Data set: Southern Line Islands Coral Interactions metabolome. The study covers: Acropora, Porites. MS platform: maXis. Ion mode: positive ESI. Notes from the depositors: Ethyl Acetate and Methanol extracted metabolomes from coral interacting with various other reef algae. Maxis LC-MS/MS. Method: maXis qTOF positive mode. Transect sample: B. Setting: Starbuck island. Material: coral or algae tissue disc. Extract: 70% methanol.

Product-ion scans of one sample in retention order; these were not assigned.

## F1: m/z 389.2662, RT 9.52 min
(82.9459,3256)
(132.9868,2955)
(153.0938,3560)
(166.0520,2500)
(185.0724,3410)
(191.1350,3183)
(195.1124,2879)
(204.1416,2879)
(205.1210,2500)
(225.0524,2652)
(227.0963,3637)
(265.1855,3410)
(283.2345,2500)
(284.1564,2652)
(287.1469,2500)
(288.9643,3483)
(291.1541,2879)
(303.2382,2879)
(313.1754,2576)
(315.1474,2652)
(321.1756,3256)
(329.1755,3106)
(331.2299,2804)
(333.2860,6212)
(355.1898,2879)
(363.2246,3029)
(387.2369,9999)
(387.2881,2727)

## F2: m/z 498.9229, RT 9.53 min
(111.1211,1140)
(151.1520,1092)
(158.9636,1971)
(165.1607,1069)
(195.1346,1021)
(199.1869,1235)
(226.9498,9999)
(247.2392,1021)
(252.8855,1211)
(278.2688,1069)
(279.1660,1306)
(288.2036,1116)
(362.9212,1045)
(378.2968,1021)
(429.2436,1045)
(431.3554,1258)
(467.3090,1045)
(472.3479,1188)
(478.4794,3349)
(495.5009,1235)
(495.5674,1781)
(496.2696,1449)
(496.2763,1188)
(496.3186,1258)
(496.4903,2351)
(496.5516,1401)
(496.8204,1876)
(497.2737,1164)

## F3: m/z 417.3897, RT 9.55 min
(111.0831,6208)
(125.0588,6724)
(151.1100,6897)
(164.1514,8448)
(183.0548,7759)
(191.1097,7932)
(193.0876,9999)
(207.0921,6897)
(207.1322,7239)
(213.0170,8448)
(225.0339,8621)
(235.1045,8794)
(237.1077,6208)
(242.0924,7413)
(287.1428,8102)
(291.1228,6377)
(293.1340,7413)
(293.1810,6550)
(322.2171,6897)
(333.1661,7586)
(343.2169,6724)
(346.3545,6724)
(349.2312,9479)
(357.2400,7239)
(359.1951,7413)
(388.2905,7239)
(401.2970,8448)
(415.2615,8448)

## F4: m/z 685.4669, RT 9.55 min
(126.1027,9999)
(181.0782,6810)
(215.1720,6231)
(223.0914,6810)
(226.9511,7682)
(235.1625,8115)
(263.1630,6523)
(267.1559,6664)
(277.1470,6377)
(301.1338,6231)
(325.1714,6957)
(330.6605,9999)
(343.1099,6231)
(348.2648,6664)
(391.2178,7390)
(415.1542,7536)
(453.9378,6377)
(463.3081,6377)
(481.2516,6664)
(487.4014,8694)
(498.6752,6664)
(598.5594,6664)
(626.9211,6377)
(627.5222,6523)
(658.7714,6810)
(678.9644,6957)
(683.4250,9274)
(683.6402,6523)

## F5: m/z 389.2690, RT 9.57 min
(91.0545,4878)
(99.0831,5610)
(107.0839,5733)
(110.1016,5244)
(149.0233,5852)
(157.9811,6099)
(180.1477,5610)
(215.1258,4268)
(235.1286,4757)
(255.1281,5244)
(261.1430,4268)
(277.1741,4392)
(278.1425,5368)
(289.1367,4392)
(291.1573,5368)
(315.1720,4268)
(316.1587,6584)
(321.2218,4392)
(323.2619,5610)
(327.2211,4268)
(329.2476,5121)
(331.1790,4268)
(331.2043,4634)
(333.1632,4878)
(333.2047,4878)
(359.1808,5368)
(363.9645,7686)
(387.2302,9999)

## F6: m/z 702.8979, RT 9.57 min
(205.1237,2311)
(216.1195,2406)
(223.0621,2217)
(223.1305,2264)
(226.9495,9999)
(239.0522,2546)
(244.8009,2783)
(246.9668,2311)
(282.1769,2500)
(291.2321,2500)
(294.9344,3066)
(303.1549,2217)
(329.2368,2170)
(335.1898,2264)
(342.0239,2641)
(361.2622,2358)
(362.3500,2878)
(362.9208,2925)
(381.1900,2264)
(419.3060,2311)
(440.5079,2170)
(447.3166,3491)
(452.5178,2311)
(467.5282,2452)
(501.4135,2688)
(510.5646,2170)
(543.4865,2170)
(699.5753,2688)

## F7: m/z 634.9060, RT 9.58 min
(211.0871,1654)
(216.9190,1880)
(226.9519,9999)
(281.1140,1766)
(292.2315,1692)
(293.1701,2368)
(298.1508,1692)
(314.2364,1804)
(322.2250,1804)
(323.1904,1692)
(328.1434,1692)
(329.2946,1766)
(355.2160,1842)
(362.9253,3532)
(391.3092,1766)
(430.9114,3835)
(431.9238,1992)
(433.3604,1654)
(521.2743,1954)
(523.3257,1954)
(545.4695,1992)
(573.4167,1654)
(584.4985,1730)
(601.5016,1654)
(632.4281,2556)
(632.4876,2218)
(633.1622,1692)
(633.3860,5151)

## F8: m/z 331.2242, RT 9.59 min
(106.9915,8521)
(109.1017,9999)
(117.1167,3333)
(123.0798,7226)
(133.0973,4446)
(148.1260,2593)
(149.1378,7226)
(159.0113,8892)
(162.1413,6295)
(177.0282,5556)
(195.0599,6295)
(197.1168,8704)
(235.2032,6484)
(241.2612,4261)
(242.0532,6113)
(271.1112,7037)
(315.1905,4075)
(327.8270,7779)
(329.1894,5927)

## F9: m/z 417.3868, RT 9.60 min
(135.0053,6064)
(147.1127,6226)
(175.0687,7378)
(191.0281,6884)
(191.1464,6226)
(195.1378,6391)
(215.1088,6226)
(222.7923,7378)
(226.9468,9668)
(245.2127,5736)
(264.1758,6226)
(276.1320,5736)
(280.2584,5736)
(293.1448,8195)
(293.1687,6226)
(299.1663,9999)
(300.1482,5898)
(313.7363,8357)
(319.1928,6722)
(331.2957,8033)
(333.1604,6722)
(352.9098,6226)
(361.1761,7047)
(371.2157,7047)
(371.2502,7378)
(397.3930,6722)
(415.1926,6722)
(415.3241,7378)

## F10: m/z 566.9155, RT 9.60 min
(100.1122,1147)
(109.1100,1078)
(123.0399,1124)
(131.0729,1009)
(139.0193,1169)
(155.1152,1284)
(221.1570,1193)
(226.9506,9999)
(227.9584,1147)
(234.1117,1055)
(266.1203,1101)
(294.9337,1949)
(295.1657,1032)
(309.1525,1009)
(310.2173,1009)
(337.2124,1032)
(362.9261,2844)
(364.9799,1032)
(452.5161,1032)
(462.3536,1032)
(476.4020,1032)
(531.4680,1169)
(537.3293,1284)
(548.4872,1124)
(551.2783,1032)
(564.3845,1789)
(565.3370,1284)
(565.3818,1078)

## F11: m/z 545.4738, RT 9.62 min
(132.9895,1844)
(145.1016,1698)
(164.0758,1771)
(165.0895,2066)
(195.0601,2030)
(216.9198,1587)
(247.1304,1623)
(259.0446,2362)
(261.1053,1882)
(261.2339,1698)
(334.1969,1808)
(343.2077,1660)
(363.2788,1771)
(364.2506,1623)
(371.0742,1660)
(377.2031,1660)
(407.2627,1771)
(408.7858,1734)
(415.3512,1660)
(420.2780,1955)
(457.4357,2510)
(459.3638,1844)
(459.4570,1623)
(485.3991,1771)
(493.2791,1955)
(527.5157,2214)
(543.0197,1844)
(543.4386,9999)

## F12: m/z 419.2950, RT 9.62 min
(123.0372,4691)
(158.9638,3363)
(164.0809,3807)
(183.1016,3630)
(186.1521,3540)
(193.0500,3895)
(219.0591,4779)
(220.2006,4339)
(233.0807,3363)
(241.1779,3717)
(243.1292,3188)
(261.1471,3540)
(289.1783,3275)
(303.2045,3188)
(319.1181,4339)
(321.1266,4249)
(348.1999,3453)
(357.2081,3807)
(359.1443,3275)
(359.1820,3275)
(359.2562,4691)
(361.1651,3363)
(373.1552,3453)
(373.3205,3717)
(388.3554,3807)
(417.1775,3630)
(417.2198,3895)
(417.2654,9999)

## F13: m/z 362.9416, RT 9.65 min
(123.0367,1598)
(133.0994,1341)
(137.0549,1373)
(143.0515,1470)
(158.9638,4982)
(165.0866,1533)
(193.0800,2746)
(193.0994,1693)
(195.1848,1598)
(223.0951,1661)
(226.9510,1949)
(227.0276,1565)
(227.1385,1470)
(242.9239,1406)
(247.1366,1406)
(261.1916,1661)
(265.1404,1533)
(275.1602,2491)
(293.2024,1341)
(301.1971,1341)
(307.1606,1821)
(317.1614,1341)
(347.3269,1470)
(360.3440,1789)
(361.1710,2524)
(361.2299,1916)
(361.2696,9999)
(361.3875,1470)

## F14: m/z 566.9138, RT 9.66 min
(97.1021,1091)
(104.1082,1205)
(109.1002,1159)
(123.0397,1250)
(137.1248,1250)
(161.0808,1000)
(185.1185,1023)
(197.1165,1068)
(206.1371,1023)
(226.9505,9999)
(227.9514,1000)
(263.1476,1205)
(264.1365,1023)
(282.3172,1750)
(309.1590,1045)
(325.8941,1045)
(362.9270,3545)
(363.9268,1114)
(392.3023,1091)
(443.1690,1363)
(457.4017,1795)
(520.6085,1045)
(551.5624,1091)
(563.3735,1637)
(563.6977,1023)
(564.3829,2500)
(565.3203,1772)
(565.3708,1091)

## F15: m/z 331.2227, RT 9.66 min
(103.9823,6668)
(134.1047,9999)
(184.8911,5614)
(215.8798,5791)
(223.0831,4385)
(245.0160,6314)
(249.1174,4736)
(255.1568,4562)
(285.1135,1755)
(314.9568,6314)
(329.1504,3334)

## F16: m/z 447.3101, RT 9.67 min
(107.0119,3010)
(125.0547,2346)
(153.0520,2142)
(175.0395,2142)
(179.9903,2652)
(183.1280,2295)
(221.1077,2091)
(223.0920,1989)
(239.0862,2142)
(251.1225,2295)
(253.1325,2193)
(259.0311,2244)
(261.2590,2550)
(263.1573,2040)
(275.1303,2193)
(291.0761,2806)
(319.1493,1989)
(347.2080,2142)
(350.4085,2754)
(359.0264,2500)
(359.3017,2856)
(379.1839,1989)
(391.2938,2193)
(444.9641,2448)
(445.2368,4131)
(445.2650,3875)
(445.3352,9999)
(445.3631,6119)

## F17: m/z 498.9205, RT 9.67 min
(107.9694,1078)
(115.0728,799)
(141.1321,1022)
(158.9629,2044)
(197.1640,1097)
(226.9496,9999)
(227.9563,1227)
(241.1680,911)
(241.2793,836)
(257.2978,818)
(306.2019,799)
(309.2535,799)
(334.2797,818)
(348.2658,892)
(401.2942,781)
(403.3382,873)
(435.4099,818)
(455.2036,836)
(479.3599,836)
(495.5669,1115)
(496.2674,836)
(496.3262,2342)
(496.5311,1022)
(496.5913,967)
(496.8356,1728)
(497.1888,1450)
(497.3111,1003)
(497.3463,1914)

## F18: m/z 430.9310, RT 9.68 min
(90.9827,4812)
(158.9628,9623)
(191.0306,5319)
(200.0617,4938)
(222.9376,4938)
(226.9501,4812)
(227.0126,4938)
(233.1046,4685)
(243.9674,6837)
(255.1634,4938)
(276.1549,4812)
(289.2556,5065)
(295.1209,4812)
(313.2990,9999)
(319.2206,4938)
(324.3225,6583)
(327.1388,5065)
(333.1710,4558)
(343.2181,5573)
(361.1946,5826)
(364.2803,4558)
(373.3163,4938)
(375.3299,4938)
(384.3642,6076)
(388.2958,5953)
(416.3570,5953)
(428.3126,5700)
(429.3582,5573)

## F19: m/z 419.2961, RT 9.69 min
(123.0423,7302)
(138.0657,6983)
(145.1085,6825)
(163.0700,5870)
(175.1080,6190)
(219.1382,7460)
(227.9582,7140)
(234.0871,5713)
(235.0860,6348)
(235.1358,5870)
(249.1176,6505)
(249.1741,6668)
(251.0856,6190)
(261.8128,5870)
(262.1479,6033)
(291.1272,6190)
(293.1470,6190)
(319.1993,6668)
(329.2011,6033)
(343.1923,8095)
(357.2097,7302)
(361.2025,6505)
(362.2356,7460)
(375.2528,7460)
(399.2556,8729)
(417.2466,9999)
(417.2842,8729)
(417.4298,6190)

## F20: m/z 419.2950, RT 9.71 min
(123.0772,4456)
(165.0813,4555)
(172.0138,3962)
(181.1831,4259)
(221.1105,3861)
(236.1315,4753)
(252.1295,4160)
(283.1239,3663)
(293.1612,3962)
(309.1273,3663)
(314.7517,4950)
(319.2167,4259)
(331.2554,4061)
(333.2541,3762)
(346.8370,3861)
(361.2257,3861)
(362.1973,3762)
(363.8051,4456)
(365.1578,3762)
(373.1886,4753)
(373.2809,4555)
(375.2755,4555)
(381.2095,3663)
(402.0079,4456)
(417.1853,4061)
(417.2376,9999)
(417.2773,4654)
(417.3617,7228)

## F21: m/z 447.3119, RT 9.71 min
(107.0839,3983)
(109.0994,4225)
(121.1001,3414)
(158.9629,6582)
(219.9696,4875)
(262.1668,3658)
(264.1331,3658)
(267.0752,4390)
(275.1599,4144)
(279.2657,4063)
(289.2553,3983)
(309.1343,3739)
(315.0272,3495)
(347.2226,3495)
(359.2923,4471)
(371.9477,4225)
(375.3294,4306)
(377.2522,3575)
(383.7786,3983)
(384.2896,3658)
(389.2254,3739)
(390.3138,3983)
(413.7329,3983)
(445.2116,3575)
(445.2583,7070)
(445.2885,9999)
(445.3353,9918)
(445.4174,3902)

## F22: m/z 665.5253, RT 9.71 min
(58.0808,3571)
(129.1315,2976)
(148.0120,7499)
(149.0184,3215)
(154.1298,2678)
(196.1005,2678)
(226.9531,3928)
(278.8867,2739)
(281.0981,3393)
(307.1777,3095)
(317.2052,2558)
(334.2031,3691)
(352.2289,3393)
(385.3477,3154)
(391.3841,2798)
(393.1501,2678)
(398.8694,2856)
(466.5362,5478)
(467.5322,3332)
(519.3086,2917)
(526.8422,2619)
(540.4713,9999)
(541.4811,3034)
(558.4862,5414)
(559.4817,4880)
(606.4294,2798)
(663.4164,3989)
(663.4510,5595)

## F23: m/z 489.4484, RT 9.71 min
(119.0852,1559)
(123.0463,1559)
(167.0975,1623)
(179.1314,1493)
(211.0872,1428)
(216.9294,1396)
(225.0882,1590)
(235.1286,2500)
(242.2776,2240)
(270.3149,1590)
(283.1440,1753)
(291.1574,1559)
(319.1869,2402)
(334.1703,1526)
(357.1430,1526)
(375.2582,2597)
(387.2332,1428)
(389.2057,1493)
(415.2444,1688)
(421.2523,1493)
(421.3300,1655)
(433.2900,1428)
(444.4015,1590)
(486.4539,1461)
(486.5026,1461)
(487.3268,1688)
(487.4082,9999)
(487.5097,1817)

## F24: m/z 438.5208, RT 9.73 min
(101.0582,5429)
(123.1171,7572)
(125.0213,6571)
(135.0397,6139)
(135.1068,5855)
(146.9941,5429)
(149.0937,5855)
(151.0149,6139)
(167.0588,7140)
(180.9393,7714)
(185.8882,5000)
(190.0386,7572)
(208.1278,5713)
(237.1143,5142)
(242.2817,9999)
(243.2805,6713)
(259.1687,6287)
(259.2264,5284)
(263.1184,5284)
(301.1621,6287)
(305.1369,6287)
(314.0847,6429)
(325.1685,5142)
(341.2514,5855)
(365.3404,6429)
(371.1573,5571)
(381.3221,5997)
(436.2516,7998)

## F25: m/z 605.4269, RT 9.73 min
(149.0962,4083)
(193.0908,4333)
(195.0984,3916)
(207.0686,7999)
(209.0592,4083)
(225.0746,7083)
(242.9205,4250)
(252.1263,4416)
(277.1334,4083)
(278.2654,4750)
(281.1404,4250)
(299.1572,4000)
(339.3055,3916)
(341.3985,4000)
(343.2434,3916)
(359.2147,3833)
(452.5150,4500)
(467.5349,5499)
(495.2731,3916)
(517.8400,4666)
(545.3776,5166)
(564.4205,4166)
(602.4863,5166)
(602.4926,4500)
(603.3521,5583)
(603.3880,5916)
(603.4442,7833)
(603.4765,9999)

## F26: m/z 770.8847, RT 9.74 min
(141.0894,2396)
(191.0579,2707)
(226.9519,9999)
(294.9353,3906)
(307.1917,2344)
(321.8678,2656)
(325.1470,2447)
(337.2299,2605)
(351.2160,2240)
(362.9229,4270)
(375.2523,2187)
(417.2544,2344)
(418.2470,2863)
(421.1665,2240)
(461.3474,2447)
(466.5320,3801)
(467.5303,5678)
(468.5390,3957)
(497.3587,3020)
(502.4436,2291)
(509.2228,2291)
(531.4618,2344)
(637.3712,2240)
(687.4823,2917)
(699.5481,2500)
(714.9030,2291)
(742.4152,2291)
(767.4955,3176)

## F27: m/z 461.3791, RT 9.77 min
(122.0660,4637)
(155.0681,4741)
(175.9389,4741)
(189.0225,5359)
(201.0738,4637)
(224.7842,5153)
(225.1096,4844)
(234.1452,4637)
(249.1807,6183)
(253.1045,4947)
(261.1533,5153)
(289.2052,4637)
(337.1686,5359)
(349.2514,5256)
(362.3421,4534)
(363.2861,4534)
(372.1981,6083)
(389.2418,4741)
(389.2636,8968)
(392.3070,4741)
(398.2664,4534)
(401.2715,4637)
(405.1957,4637)
(444.3438,4637)
(458.4784,7626)
(459.3395,9999)
(459.3518,7526)
(459.4127,8863)

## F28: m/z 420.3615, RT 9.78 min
(70.8883,5000)
(114.0884,3948)
(121.1007,3598)
(122.0580,9999)
(123.0799,4037)
(149.0197,8335)
(201.2577,4037)
(209.0832,5176)
(219.0623,5176)
(221.0789,3683)
(240.9588,4037)
(251.1235,4914)
(265.1737,3948)
(281.1360,4037)
(285.0844,3683)
(291.1191,4299)
(293.1432,7019)
(296.7277,3860)
(304.3080,4037)
(317.2014,3772)
(329.1914,5088)
(331.1805,4037)
(333.2776,3772)
(359.2587,4210)
(360.3150,6404)
(363.2110,4037)
(394.6728,3860)
(418.3094,6051)

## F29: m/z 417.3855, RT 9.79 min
(95.0909,6211)
(114.0868,4317)
(122.0590,9999)
(132.9851,4317)
(133.0976,4632)
(149.0215,4843)
(149.1333,4843)
(152.0766,4420)
(152.1085,4000)
(153.0378,4632)
(155.0659,8422)
(171.0344,4632)
(172.1085,4000)
(173.0969,4317)
(217.1077,6211)
(237.1124,5264)
(255.8419,5894)
(260.1898,4632)
(277.1423,4317)
(293.1344,4632)
(345.2317,4632)
(359.2225,4632)
(359.2515,4738)
(360.2621,4947)
(361.1769,4105)
(373.2556,4317)
(380.1666,5370)
(413.9332,4947)

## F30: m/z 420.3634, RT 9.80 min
(94.0419,4225)
(99.8896,4740)
(109.1042,8359)
(114.0933,3707)
(122.0571,9999)
(127.0346,6207)
(136.0740,3966)
(138.1482,4914)
(140.9697,3533)
(158.9692,5518)
(165.0464,3792)
(172.9767,3621)
(193.0835,3792)
(207.1309,3533)
(219.0949,3533)
(222.8999,3707)
(234.1795,3533)
(237.1585,3448)
(248.0924,3533)
(291.1318,3533)
(311.1094,3792)
(332.2647,3533)
(334.2595,4137)
(338.3365,3621)
(360.3267,5256)
(362.2068,3621)
(363.1454,3533)
(418.2644,8535)
